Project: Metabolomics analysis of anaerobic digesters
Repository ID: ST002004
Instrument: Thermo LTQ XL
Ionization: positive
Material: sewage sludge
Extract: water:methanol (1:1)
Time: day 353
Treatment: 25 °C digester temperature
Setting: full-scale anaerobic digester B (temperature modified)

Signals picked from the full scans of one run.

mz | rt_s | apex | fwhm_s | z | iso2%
262.981 | 678 | 1.1e5 | 105 | - | -
463.626 | 678 | 2.7e4 | 23 | - | -
508.990 | 678 | 2.4e4 | 44 | - | -
268.103 | 678 | 1.5e4 | 5 | - | -
494.585 | 678 | 1.1e4 | 8 | - | -
412.080 | 679 | 2.1e5 | 60 | - | -
450.649 | 679 | 5.7e4 | 29 | - | -
104.976 | 680 | 4.0e4 | 13 | - | -
453.137 | 680 | 1.8e4 | 9 | - | -
186.977 | 680 | 1.3e4 | 11 | - | -
448.980 | 681 | 3.6e4 | 11 | - | -
580.758 | 682 | 1.3e4 | 8 | - | -
60.044 | 684 | 3.5e5 | 15 | - | -
331.080 | 684 | 4.0e4 | 4 | - | -
105.007 | 684 | 3.1e4 | 8 | - | -
286.108 | 684 | 2.4e4 | 8 | - | -
539.255 | 684 | 1.9e4 | 17 | - | -
524.622 | 684 | 1.6e4 | 19 | - | -
289.113 | 684 | 1.3e4 | 4 | - | -
330.059 | 685 | 1.3e4 | 6 | - | -
308.933 | 685 | 1.2e4 | 6 | - | -
391.103 | 686 | 3.3e4 | 7 | - | -
74.096 | 686 | 3.3e4 | 19 | - | -
268.099 | 686 | 1.7e4 | 12 | - | -
498.254 | 686 | 1.2e4 | 9 | - | -
308.112 | 686 | 1.2e4 | 4 | - | -
106.971 | 687 | 2.6e4 | 29 | - | -
464.126 | 687 | 1.8e4 | 8 | - | -
371.079 | 687 | 1.5e4 | 23 | - | -
491.609 | 687 | 1.5e4 | 7 | - | -
268.980 | 687 | 1.1e4 | 5 | - | -
60.044 | 688 | 3.9e5 | 11 | - | -
268.977 | 688 | 1.1e4 | 7 | - | -
308.088 | 689 | 3.8e4 | 18 | - | -
452.635 | 689 | 3.7e4 | 51 | 1 | -
268.991 | 689 | 2.2e4 | 11 | - | -
121.974 | 689 | 2.1e4 | 42 | - | -
286.106 | 689 | 1.9e4 | 31 | - | -
80.993 | 689 | 1.2e4 | 6 | - | -
368.051 | 689 | 1.1e4 | 5 | - | -
388.035 | 689 | 9.7e3 | 6 | - | -
366.975 | 690 | 1.3e5 | 54 | - | -
81.987 | 690 | 5.6e4 | 18 | - | -
594.203 | 690 | 3.6e4 | 47 | - | -
483.622 | 690 | 3.5e4 | 20 | - | -
260.927 | 690 | 3.5e4 | 34 | - | -
82.945 | 690 | 3.5e4 | 20 | - | -
105.007 | 690 | 2.2e4 | 8 | - | -
434.008 | 690 | 1.8e4 | 19 | - | -
408.959 | 690 | 1.5e4 | 15 | - | -
158.012 | 690 | 1.5e4 | 11 | - | -
213.090 | 690 | 1.4e4 | 11 | - | -
496.079 | 690 | 1.4e4 | 11 | - | -
107.966 | 690 | 1.3e4 | 11 | - | -
78.955 | 690 | 1.2e4 | 9 | - | -
122.964 | 691 | 4.7e4 | 6 | - | -
615.184 | 691 | 3.0e4 | 22 | - | -
471.612 | 691 | 1.8e4 | 13 | - | -
368.973 | 691 | 1.3e4 | 8 | - | -
346.051 | 692 | 8.9e4 | 58 | - | -
428.054 | 692 | 3.7e4 | 19 | - | -
331.081 | 693 | 4.0e4 | 18 | - | -
453.135 | 693 | 2.1e4 | 18 | - | -
308.086 | 693 | 2.0e4 | 10 | - | -
330.063 | 693 | 1.9e4 | 11 | - | -
262.925 | 693 | 1.0e4 | 10 | - | -
595.197 | 694 | 3.0e4 | 18 | - | -
451.648 | 694 | 1.7e4 | 10 | - | -
459.137 | 694 | 1.2e4 | 13 | - | -
105.110 | 695 | 4.6e4 | 11 | - | -
204.967 | 695 | 3.6e4 | 24 | - | -
594.205 | 695 | 3.2e4 | 13 | - | -
219.018 | 695 | 1.8e4 | 5 | - | -
246.923 | 695 | 1.2e4 | 8 | - | -
325.073 | 696 | 7.3e4 | 16 | - | -
326.067 | 696 | 6.6e4 | 22 | - | -
268.097 | 696 | 3.0e4 | 17 | - | -
268.102 | 696 | 2.0e4 | 25 | - | -
311.095 | 696 | 1.4e4 | 24 | - | -
611.172 | 696 | 1.4e4 | 13 | - | -
201.026 | 696 | 1.3e4 | 15 | - | -
148.060 | 697 | 1.7e4 | 11 | - | -
308.101 | 699 | 4.1e4 | 13 | - | -
366.054 | 699 | 3.2e4 | 28 | - | -
325.072 | 700 | 9.3e4 | 6 | - | -
180.987 | 700 | 5.3e4 | 18 | - | -
510.057 | 700 | 2.2e4 | 22 | - | -
188.999 | 700 | 1.4e4 | 14 | - | -
137.943 | 700 | 8.8e3 | 8 | - | -
300.946 | 701 | 6.4e4 | 35 | - | -
308.088 | 701 | 3.6e4 | 13 | - | -
242.961 | 701 | 2.3e4 | 24 | - | -
286.123 | 701 | 2.0e4 | 18 | - | -
164.947 | 701 | 1.6e4 | 7 | - | -
368.052 | 701 | 1.2e4 | 8 | - | -
331.073 | 701 | 1.2e4 | 4 | - | -
122.945 | 701 | 1.2e4 | 10 | - | -
158.912 | 701 | 1.1e4 | 14 | - | -
277.061 | 702 | 1.3e4 | 11 | - | -
268.189 | 702 | 9.1e3 | 10 | - | -
286.120 | 703 | 3.6e4 | 15 | - | -
286.106 | 703 | 3.5e4 | 23 | - | -
156.042 | 703 | 2.3e4 | 22 | - | -
121.969 | 704 | 2.1e4 | 56 | - | -
269.101 | 704 | 1.1e4 | 16 | - | -
276.901 | 705 | 1.2e4 | 5 | - | -
326.067 | 706 | 7.3e4 | 8 | - | -
202.972 | 706 | 1.6e4 | 7 | - | -
382.949 | 707 | 2.0e4 | 37 | - | -
186.999 | 707 | 1.6e4 | 13 | - | -
308.933 | 707 | 1.1e4 | 13 | - | -
302.944 | 707 | 1.1e4 | 12 | - | -
153.063 | 708 | 9.6e3 | 11 | - | -
308.087 | 709 | 3.0e4 | 38 | - | -
288.117 | 709 | 2.5e4 | 45 | - | -
255.017 | 709 | 1.7e4 | 16 | - | -
610.178 | 709 | 1.7e4 | 21 | - | -
98.918 | 709 | 1.6e4 | 38 | - | -
576.087 | 709 | 9.6e3 | 11 | - | -
217.061 | 710 | 1.1e5 | 13 | - | -
239.043 | 710 | 4.3e4 | 6 | - | -
212.106 | 710 | 4.2e4 | 12 | - | -
220.941 | 710 | 1.6e4 | 33 | - | -
178.924 | 710 | 1.3e4 | 21 | - | -
106.996 | 710 | 1.3e4 | 4 | - | -
283.070 | 710 | 1.3e4 | 5 | - | -
324.061 | 710 | 1.2e4 | 10 | - | -
195.079 | 711 | 3.0e5 | 14 | 1 | -
122.964 | 711 | 9.4e4 | 36 | - | -
325.072 | 711 | 8.3e4 | 10 | - | -
289.113 | 711 | 1.6e4 | 25 | - | -
391.102 | 711 | 1.5e4 | 27 | - | -
341.023 | 711 | 9.7e3 | 20 | - | -
406.072 | 712 | 4.7e4 | 56 | - | -
78.955 | 712 | 1.8e4 | 10 | - | -
82.945 | 712 | 1.6e4 | 12 | - | -
311.095 | 713 | 1.7e4 | 8 | - | -
104.989 | 713 | 3.9e4 | 10 | - | -
76.075 | 713 | 2.1e4 | 21 | - | -
112.895 | 713 | 1.8e4 | 10 | - | -
148.060 | 713 | 1.3e4 | 5 | - | -
81.987 | 714 | 6.2e4 | 49 | - | -
74.096 | 714 | 4.8e4 | 8 | - | -
286.128 | 714 | 1.0e4 | 7 | - | -
327.067 | 714 | 1.0e4 | 9 | - | -
233.035 | 715 | 4.6e4 | 15 | - | -
64.022 | 715 | 1.2e4 | 5 | - | -
442.962 | 715 | 1.1e4 | 13 | - | -
348.049 | 715 | 8.3e3 | 5 | - | -
331.081 | 717 | 2.6e4 | 21 | - | -
144.927 | 717 | 2.6e4 | 4 | - | -
448.978 | 717 | 1.4e4 | 16 | - | -
611.354 | 717 | 8.5e3 | 7 | - | -
261.130 | 717 | 7.8e3 | 5 | - | -
80.947 | 718 | 6.0e4 | 11 | - | -
104.976 | 718 | 1.2e4 | 24 | - | -
610.177 | 718 | 1.0e4 | 12 | - | -
451.647 | 719 | 1.7e4 | 10 | - | -
325.072 | 720 | 8.5e4 | 9 | - | -
413.083 | 720 | 1.0e4 | 7 | - | -
218.943 | 721 | 1.1e5 | 57 | - | -
186.991 | 721 | 1.0e4 | 9 | - | -
120.969 | 721 | 8.4e3 | 4 | - | -
98.919 | 721 | 1.7e4 | 8 | - | -
114.091 | 722 | 1.2e4 | 12 | - | -
193.143 | 722 | 1.0e4 | 5 | - | -
165.109 | 723 | 4.4e4 | 25 | - | -
268.102 | 723 | 2.2e4 | 19 | - | -
368.051 | 723 | 9.3e3 | 36 | - | -
326.067 | 724 | 7.1e4 | 33 | - | -
101.070 | 724 | 2.8e4 | 8 | - | -
242.961 | 724 | 1.1e4 | 4 | - | -
609.175 | 725 | 5.6e4 | 58 | - | -
138.938 | 725 | 3.9e4 | 59 | - | -
214.083 | 725 | 1.3e4 | 69 | - | -
151.096 | 725 | 8.9e3 | 11 | - | -
325.072 | 726 | 6.9e4 | 4 | - | -
360.958 | 726 | 3.1e4 | 49 | - | -
270.094 | 726 | 1.1e4 | 12 | - | -
286.096 | 726 | 8.5e3 | 10 | - | -
308.101 | 727 | 3.7e4 | 18 | - | -
286.108 | 727 | 2.9e4 | 10 | - | -
122.945 | 727 | 1.2e4 | 37 | - | -
391.284 | 727 | 1.1e4 | 15 | - | -
96.921 | 728 | 5.6e4 | 56 | - | -
82.026 | 728 | 2.7e4 | 18 | - | -
164.106 | 728 | 1.4e4 | 7 | - | -
158.912 | 728 | 1.1e4 | 19 | - | -
256.973 | 728 | 1.0e4 | 9 | - | -
80.948 | 728 | 4.6e4 | 11 | - | -
594.204 | 728 | 2.8e4 | 29 | - | -
220.941 | 728 | 1.7e4 | 16 | - | -
286.128 | 728 | 1.3e4 | 10 | - | -
493.335 | 728 | 1.2e4 | 9 | - | -
276.902 | 728 | 8.3e3 | 8 | - | -
104.996 | 730 | 1.8e4 | 38 | - | -
471.353 | 732 | 2.0e4 | 7 | - | -
199.038 | 732 | 1.8e4 | 52 | - | -
452.635 | 732 | 1.1e4 | 12 | - | -
277.061 | 732 | 1.1e4 | 51 | - | -
593.201 | 733 | 1.4e5 | 108 | - | -
268.097 | 733 | 3.2e4 | 12 | - | -
601.189 | 733 | 2.6e4 | 12 | - | -
146.094 | 733 | 1.5e4 | 7 | - | -
286.129 | 733 | 1.3e4 | 19 | - | -
217.104 | 733 | 1.1e4 | 8 | - | -
480.279 | 733 | 1.1e4 | 11 | - | -
106.996 | 733 | 9.3e3 | 16 | - | -
370.295 | 733 | 9.0e3 | 4 | - | -
524.304 | 733 | 8.4e3 | 7 | - | -
286.105 | 734 | 3.0e4 | 19 | - | -
268.103 | 734 | 2.8e4 | 62 | - | -
288.117 | 734 | 2.7e4 | 25 | - | -
286.123 | 734 | 2.5e4 | 19 | - | -
324.076 | 734 | 1.8e4 | 14 | - | -
308.105 | 734 | 1.8e4 | 30 | - | -
551.354 | 734 | 1.4e4 | 75 | - | -
384.081 | 734 | 1.2e4 | 11 | - | -
330.060 | 734 | 1.2e4 | 12 | - | -
246.206 | 734 | 8.3e3 | 11 | - | -
458.346 | 735 | 1.2e4 | 15 | - | -
106.971 | 735 | 1.1e4 | 18 | - | -
274.273 | 736 | 8.9e3 | 5 | - | -
121.974 | 736 | 9.2e3 | 15 | - | -
327.071 | 738 | 1.1e4 | 19 | - | -
308.080 | 738 | 8.3e3 | 5 | - | -
508.331 | 739 | 1.3e4 | 14 | - | -
420.280 | 739 | 1.0e4 | 11 | - | -
325.072 | 741 | 1.0e5 | 35 | - | -
326.067 | 741 | 8.1e4 | 27 | - | -
450.648 | 741 | 5.8e4 | 32 | - | -
286.120 | 741 | 4.8e4 | 48 | - | -
80.948 | 741 | 4.0e4 | 19 | - | -
697.522 | 741 | 2.2e4 | 8 | 1 | -
471.354 | 741 | 1.5e4 | 4 | - | -
98.918 | 741 | 1.4e4 | 32 | - | -
217.104 | 741 | 1.1e4 | 4 | - | -
107.966 | 741 | 9.7e3 | 9 | - | -
150.094 | 741 | 8.5e3 | 14 | - | -
112.896 | 742 | 1.5e4 | 18 | - | -
384.025 | 742 | 1.2e4 | 24 | - | -
234.917 | 742 | 1.0e4 | 23 | - | -
117.113 | 742 | 7.9e3 | 4 | - | -
77.071 | 743 | 1.6e4 | 24 | - | -
324.077 | 743 | 1.6e4 | 7 | - | -
286.101 | 743 | 1.5e4 | 13 | - | -
165.109 | 744 | 5.7e4 | 14 | - | -
288.117 | 744 | 2.9e4 | 9 | - | -
270.094 | 744 | 1.2e4 | 9 | - | -
331.081 | 744 | 1.0e4 | 15 | - | -
268.097 | 744 | 4.2e4 | 10 | - | -
286.107 | 744 | 3.8e4 | 26 | - | -
719.504 | 744 | 1.7e4 | 8 | - | -
324.061 | 744 | 1.4e4 | 34 | - | -
345.166 | 744 | 1.3e4 | 4 | - | -
611.173 | 744 | 1.2e4 | 7 | - | -
82.026 | 745 | 2.3e4 | 25 | - | -
60.045 | 745 | 7.8e3 | 5 | - | -
435.250 | 747 | 1.7e4 | 51 | - | -
305.157 | 747 | 9.4e3 | 18 | - | -
286.254 | 747 | 9.2e3 | 12 | - | -
458.636 | 748 | 4.5e4 | 16 | - | -
386.073 | 748 | 1.8e4 | 5 | - | -
286.127 | 748 | 1.5e4 | 14 | - | -
502.373 | 748 | 1.4e4 | 24 | - | -
370.295 | 748 | 1.1e4 | 11 | - | -
164.116 | 748 | 1.1e4 | 5 | - | -
158.912 | 748 | 1.1e4 | 6 | - | -
74.096 | 749 | 7.8e4 | 35 | - | -
391.284 | 749 | 1.7e4 | 5 | - | -
61.047 | 749 | 9.6e3 | 23 | - | -
344.166 | 750 | 3.0e5 | 42 | 1 | -
288.110 | 750 | 1.6e5 | 111 | 1 | -
311.095 | 750 | 1.7e4 | 8 | - | -
121.969 | 750 | 1.4e4 | 31 | - | -
593.703 | 750 | 1.3e4 | 13 | - | -
117.113 | 750 | 8.2e3 | 9 | - | -
101.071 | 751 | 3.5e4 | 15 | - | -
170.128 | 751 | 3.4e4 | 23 | - | -
610.178 | 751 | 1.6e4 | 35 | - | -
546.399 | 751 | 9.7e3 | 9 | - | -
324.062 | 751 | 1.6e4 | 11 | - | -
151.096 | 751 | 1.1e4 | 22 | - | -
136.940 | 752 | 3.9e5 | 41 | - | -
288.117 | 752 | 2.9e4 | 15 | - | -
164.106 | 752 | 2.9e4 | 6 | - | -
382.028 | 752 | 2.1e4 | 30 | - | -
105.995 | 752 | 1.7e4 | 12 | - | -
104.990 | 753 | 2.3e4 | 9 | - | -
310.100 | 753 | 1.4e4 | 9 | - | -
81.987 | 754 | 6.1e4 | 8 | - | -
508.331 | 754 | 1.2e4 | 10 | - | -
212.086 | 755 | 3.7e4 | 20 | - | -
200.023 | 756 | 3.7e5 | 40 | - | -
83.060 | 756 | 8.3e3 | 5 | - | -
287.116 | 757 | 3.2e5 | 114 | - | -
507.328 | 757 | 3.5e4 | 47 | - | -
286.122 | 757 | 3.3e4 | 29 | - | -
345.170 | 757 | 2.3e4 | 16 | - | -
459.137 | 757 | 2.3e4 | 4 | - | -
473.338 | 757 | 1.6e4 | 7 | - | -
124.095 | 757 | 1.3e4 | 14 | - | -
158.912 | 757 | 1.1e4 | 17 | - | -
269.096 | 757 | 1.0e4 | 7 | - | -
199.180 | 758 | 8.0e3 | 7 | - | -
165.109 | 759 | 7.4e4 | 16 | - | -
158.012 | 759 | 2.5e4 | 23 | - | -
146.093 | 759 | 1.3e4 | 22 | - | -
60.057 | 759 | 1.1e4 | 6 | - | -
370.295 | 759 | 8.7e3 | 6 | - | -
270.093 | 759 | 8.7e3 | 12 | - | -
341.023 | 759 | 8.5e3 | 7 | - | -
611.354 | 761 | 1.1e4 | 22 | - | -
326.067 | 762 | 6.5e4 | 21 | - | -
96.921 | 762 | 4.1e4 | 17 | - | -
114.091 | 762 | 1.8e4 | 35 | - | -
286.130 | 762 | 1.5e4 | 12 | - | -
286.129 | 762 | 1.5e4 | 16 | - | -
459.635 | 762 | 1.3e4 | 6 | - | -
166.113 | 762 | 9.9e3 | 10 | - | -
219.097 | 762 | 9.0e3 | 10 | - | -
78.955 | 762 | 8.6e3 | 5 | - | -
165.013 | 763 | 1.2e5 | 21 | - | -
391.284 | 763 | 1.5e4 | 13 | - | -
142.947 | 763 | 1.1e4 | 28 | - | -
64.014 | 764 | 2.4e4 | 7 | - | -
346.163 | 764 | 2.1e4 | 12 | - | -
150.094 | 764 | 1.2e4 | 20 | - | -
114.091 | 764 | 1.1e4 | 7 | - | -
142.938 | 764 | 1.1e4 | 21 | - | -
455.347 | 765 | 1.0e4 | 7 | - | -
234.917 | 765 | 8.2e3 | 13 | - | -
104.107 | 766 | 5.7e4 | 18 | - | -
268.098 | 766 | 2.3e4 | 10 | - | -
288.202 | 766 | 1.7e4 | 31 | - | -
325.072 | 767 | 8.1e4 | 17 | - | -
217.104 | 767 | 1.2e4 | 33 | - | -
220.941 | 767 | 8.4e3 | 12 | - | -
158.921 | 768 | 2.3e4 | 18 | - | -
222.152 | 768 | 1.6e4 | 57 | - | -
508.331 | 768 | 1.1e4 | 7 | - | -
594.205 | 769 | 1.3e4 | 9 | - | -
176.139 | 770 | 2.9e4 | 52 | - | -
458.637 | 770 | 1.2e4 | 8 | - | -
288.118 | 771 | 2.1e4 | 14 | - | -
458.347 | 771 | 1.8e4 | 13 | - | -
402.046 | 771 | 1.1e4 | 46 | - | -
277.062 | 771 | 8.3e3 | 8 | - | -
463.302 | 772 | 3.8e4 | 99 | - | -
449.216 | 772 | 3.3e4 | 51 | - | -
112.895 | 772 | 2.4e4 | 69 | - | -
193.143 | 772 | 2.0e4 | 10 | - | -
382.028 | 772 | 2.0e4 | 20 | - | -
83.060 | 772 | 1.2e4 | 12 | - | -
368.051 | 772 | 1.0e4 | 20 | - | -
266.156 | 772 | 9.2e3 | 14 | - | -
194.703 | 772 | 8.9e3 | 21 | - | -
146.099 | 772 | 7.9e3 | 8 | - | -
326.067 | 773 | 5.9e4 | 26 | - | -
345.170 | 773 | 2.3e4 | 13 | - | -
286.100 | 773 | 1.7e4 | 11 | - | -
98.918 | 773 | 1.5e4 | 50 | - | -
420.279 | 774 | 1.1e4 | 10 | - | -
80.947 | 775 | 1.7e4 | 14 | - | -
595.195 | 775 | 1.0e4 | 8 | - | -
546.399 | 775 | 9.7e3 | 8 | - | -
101.070 | 776 | 3.9e4 | 33 | - | -
435.250 | 776 | 1.8e4 | 41 | - | -
297.990 | 776 | 1.3e4 | 5 | - | -
122.964 | 777 | 2.5e4 | 16 | - | -
243.287 | 777 | 1.3e4 | 24 | - | -
286.254 | 777 | 8.7e3 | 39 | - | -
308.103 | 778 | 1.3e4 | 16 | - | -
199.180 | 778 | 7.8e3 | 9 | - | -
459.634 | 779 | 8.8e3 | 17 | - | -
168.122 | 780 | 9.4e3 | 4 | - | -
480.279 | 782 | 1.0e4 | 18 | - | -
325.073 | 783 | 6.9e4 | 27 | - | -
364.091 | 783 | 3.4e4 | 80 | - | -
286.098 | 784 | 1.1e4 | 5 | - | -
123.091 | 786 | 2.7e5 | 36 | - | -
101.071 | 786 | 5.2e4 | 40 | - | -
241.049 | 786 | 1.4e4 | 12 | - | -
419.276 | 787 | 4.0e4 | 42 | - | -
80.948 | 787 | 1.8e4 | 20 | - | -
158.912 | 787 | 1.2e4 | 8 | - | -
524.305 | 787 | 1.2e4 | 17 | - | -
546.400 | 787 | 9.8e3 | 5 | - | -
146.099 | 787 | 7.9e3 | 10 | - | -
286.122 | 788 | 2.6e4 | 19 | - | -
288.117 | 788 | 1.9e4 | 19 | - | -
402.047 | 788 | 1.4e4 | 5 | - | -
508.331 | 788 | 1.4e4 | 10 | - | -
370.295 | 788 | 1.1e4 | 30 | - | -
306.263 | 788 | 1.0e4 | 21 | - | -
217.104 | 788 | 9.9e3 | 26 | - | -
324.061 | 788 | 9.6e3 | 5 | - | -
464.306 | 789 | 1.5e4 | 7 | - | -
286.097 | 789 | 1.3e4 | 9 | - | -
193.144 | 789 | 1.0e4 | 20 | - | -
